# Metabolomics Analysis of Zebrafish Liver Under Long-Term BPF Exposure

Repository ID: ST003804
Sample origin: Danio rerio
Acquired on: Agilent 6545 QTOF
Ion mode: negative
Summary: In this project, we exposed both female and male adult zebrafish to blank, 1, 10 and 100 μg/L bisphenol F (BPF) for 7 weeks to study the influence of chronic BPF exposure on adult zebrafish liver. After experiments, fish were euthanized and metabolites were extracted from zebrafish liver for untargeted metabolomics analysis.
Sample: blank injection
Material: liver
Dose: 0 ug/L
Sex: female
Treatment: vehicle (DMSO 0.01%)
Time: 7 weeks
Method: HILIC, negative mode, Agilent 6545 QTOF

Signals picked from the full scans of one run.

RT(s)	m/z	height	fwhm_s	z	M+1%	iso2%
26	491.0	2.4e2	9	-	-	-
28	196.0	3.4e2	7	-	-	-
38	101.0	3.2e2	11	-	-	-
39	432.9	4.0e2	22	-	-	-
40	115.1	5.8e2	18	-	-	-
40	83.0	4.7e2	23	-	-	-
40	675.8	2.9e2	4	-	-	-
41	87.0	5.1e2	9	-	-	-
41	257.9	3.6e2	15	-	-	-
42	430.8	6.0e2	17	-	-	-
42	199.0	3.8e2	24	-	-	-
42	238.1	3.5e2	14	-	-	-
42	457.8	3.4e2	11	-	-	-
42	622.8	3.2e2	13	-	-	-
42	379.9	3.0e2	15	-	-	-
43	570.8	6.4e2	17	-	-	-
43	169.1	3.3e2	17	-	-	-
44	597.8	5.1e2	15	-	-	-
44	614.8	3.9e2	15	-	-	-
44	577.8	3.6e2	13	-	-	-
46	674.8	5.4e2	16	-	-	-
46	87.0	5.4e2	34	-	-	-
46	78.0	4.7e2	70	-	-	-
46	692.8	4.0e2	15	-	-	-
46	536.9	2.6e2	13	-	-	-
47	700.8	4.5e2	16	-	-	-
47	143.1	4.1e2	5	-	-	-
47	458.9	2.9e2	7	-	-	-
48	598.8	3.5e2	15	-	-	-
48	406.9	3.0e2	6	-	-	-
49	500.8	5.4e2	17	-	-	-
49	595.8	4.5e2	15	-	-	-
49	101.1	3.4e2	12	-	-	-
49	499.8	2.9e2	14	-	-	-
50	494.9	4.2e2	15	-	-	-
50	173.0	2.7e2	17	-	-	-
51	136.0	4.1e2	21	-	-	-
51	553.8	3.7e2	13	-	-	-
51	311.9	3.5e2	16	-	-	-
54	92.0	4.4e2	41	-	-	-
56	321.2	5.5e2	4	-	-	-
56	639.4	2.8e2	6	-	-	-
57	441.3	6.3e2	4	-	-	-
57	411.1	5.9e2	23	-	-	-
57	745.5	5.2e2	4	-	-	-
57	543.3	4.3e2	4	-	-	-
58	360.2	5.0e2	4	-	-	-
58	390.3	5.0e2	4	-	-	-
59	911.6	6.6e2	8	-	-	-
59	719.5	6.3e2	5	-	-	-
59	535.3	5.5e2	4	-	-	-
59	450.2	5.2e2	6	-	-	-
59	370.0	4.0e2	4	-	-	-
60	424.2	6.5e2	6	-	-	-
60	833.5	6.3e2	9	-	-	-
60	832.5	6.3e2	8	-	-	-
60	357.3	5.9e2	4	-	-	-
60	354.2	5.3e2	7	-	-	-
60	351.2	5.0e2	4	-	-	-
60	905.5	5.0e2	7	-	-	-
60	820.5	3.6e2	4	-	-	-
61	297.2	4.8e2	7	-	-	-
62	814.5	5.8e2	8	1	46	-
62	346.2	5.2e2	8	-	-	-
62	374.2	4.2e2	5	-	-	-
62	442.2	4.2e2	6	-	-	-
62	376.2	4.2e2	11	-	-	-
62	275.2	4.2e2	4	-	-	-
62	527.3	4.0e2	10	-	-	-
62	812.5	3.4e2	4	-	-	-
62	432.2	3.3e2	13	-	-	-
63	716.5	6.3e2	7	-	-	-
63	348.2	6.1e2	7	-	-	-
63	101.1	4.5e2	13	-	-	-
63	205.2	3.8e2	5	-	-	-
63	370.2	3.6e2	4	-	-	-
64	916.6	6.5e2	8	-	-	-
64	837.5	6.4e2	10	1	65	-
64	470.2	5.8e2	5	-	-	-
65	392.2	4.5e2	8	-	-	-
65	900.5	4.4e2	5	-	-	-
67	115.1	6.4e2	20	-	-	-
67	185.2	3.4e2	4	-	-	-
67	320.2	3.2e2	7	-	-	-
67	274.1	3.1e2	4	-	-	-
68	394.2	4.7e2	6	-	-	-
68	344.2	4.7e2	12	-	-	-
68	332.1	4.2e2	5	-	-	-
69	116.9	6.2e2	9	-	-	-
70	543.3	5.2e2	8	-	-	-
70	381.2	4.7e2	6	-	-	-
77	101.0	5.8e2	6	-	-	-
79	184.1	4.5e2	7	-	-	-
79	89.0	4.0e2	5	-	-	-
79	140.1	3.7e2	10	-	-	-
80	406.9	5.9e2	4	-	-	-
80	169.1	4.5e2	6	-	-	-
81	492.9	4.2e2	6	-	-	-
81	786.2	2.9e2	9	-	-	-
81	135.9	2.9e2	4	-	-	-
